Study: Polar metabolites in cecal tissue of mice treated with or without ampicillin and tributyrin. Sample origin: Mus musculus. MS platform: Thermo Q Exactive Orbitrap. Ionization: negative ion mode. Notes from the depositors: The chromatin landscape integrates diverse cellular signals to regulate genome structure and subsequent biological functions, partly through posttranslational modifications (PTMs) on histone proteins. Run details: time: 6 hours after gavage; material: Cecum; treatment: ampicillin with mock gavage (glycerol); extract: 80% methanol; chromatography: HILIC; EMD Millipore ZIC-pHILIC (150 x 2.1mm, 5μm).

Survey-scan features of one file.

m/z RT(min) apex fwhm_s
568.362 4.79 1.5e7 11
566.347 4.79 3.8e6 11
579.391 4.79 2.9e6 14
580.326 4.79 1.9e6 11
582.342 4.79 1.8e6 11
498.290 4.79 1.1e6 11
483.116 4.79 9.9e5 14
508.341 4.79 6.9e5 11
588.331 4.79 5.7e5 11
237.125 4.81 1.3e6 11
242.176 4.81 1.1e6 9
174.023 4.81 1.0e6 7
171.012 4.81 8.8e5 5
181.992 4.81 7.4e5 7
540.331 4.82 4.4e7 9
556.326 4.82 1.6e7 11
564.331 4.82 4.7e6 9
528.310 4.82 1.7e6 9
554.346 4.82 7.5e5 11
538.315 4.82 6.8e5 9
461.250 4.82 6.5e5 9
512.269 4.82 5.9e5 11
248.080 4.84 7.3e6 9
207.060 4.84 3.3e6 7
129.019 4.84 3.2e6 9
219.015 4.84 3.2e6 7
183.066 4.84 2.3e6 7
121.041 4.84 2.0e6 7
304.113 4.84 1.3e6 7
137.028 4.84 1.1e6 7
111.009 4.84 9.6e5 9
203.002 4.84 9.5e5 7
255.088 4.84 9.5e5 9
115.040 4.84 8.7e5 9
131.071 4.84 8.6e5 7
85.030 4.84 8.4e5 9
99.009 4.84 7.7e5 9
149.061 4.84 6.3e5 5
241.072 4.84 5.9e5 11
173.009 4.84 5.8e5 7
187.061 4.84 5.6e5 7
249.078 4.84 5.4e5 9
71.014 4.84 5.3e5 9
500.279 4.85 2.6e7 7
478.294 4.85 1.9e7 9
480.310 4.85 1.1e7 9
524.279 4.85 8.6e6 9
476.279 4.85 8.6e6 9
514.285 4.85 7.5e6 9
498.263 4.85 5.7e6 9
464.315 4.85 4.9e6 9
462.299 4.85 2.4e6 9
526.294 4.85 1.7e6 9
502.294 4.85 9.5e5 9
843.436 4.85 9.0e5 7
494.326 4.85 8.3e5 11
510.253 4.85 7.0e5 9
348.102 4.87 4.4e6 9
364.997 4.87 7.0e5 7
200.078 4.87 6.7e5 7
205.035 4.87 5.9e5 9
452.279 4.87 8.9e6 9
450.263 4.87 2.0e6 9
497.168 4.87 1.3e6 11
438.300 4.87 1.2e6 7
619.290 4.87 1.2e6 11
466.331 4.87 1.2e6 11
760.514 4.87 8.2e5 34
621.306 4.87 5.9e5 11
643.290 4.87 5.6e5 11
101.061 4.90 1.4e6 11
134.047 4.90 1.0e6 14
788.545 4.90 4.7e6 42
786.530 4.90 2.7e6 38
60.009 4.93 1.7e6 67
125.036 4.96 2.8e6 13
151.051 4.96 1.0e6 11
241.083 4.99 7.8e5 13
287.089 4.99 5.9e5 13
458.003 5.39 1.1e6 24
744.118 5.42 2.4e6 18
748.112 5.42 9.3e5 18
793.020 5.42 5.8e5 16
395.007 5.45 2.6e6 22
241.072 5.45 5.5e5 29
441.013 5.45 6.4e6 20
445.007 5.45 2.1e6 20
599.321 5.45 7.2e5 29
399.001 5.48 6.9e5 22
82.041 5.48 5.8e5 62
745.018 5.48 2.1e6 11
597.305 5.48 1.5e6 26
749.012 5.48 7.9e5 11
540.969 5.48 7.3e5 22
348.102 5.51 6.0e6 26
349.002 5.51 5.1e6 11
538.972 5.51 5.7e5 22
595.289 5.57 2.5e6 24
524.300 5.57 1.5e6 31
525.000 5.63 2.1e6 22
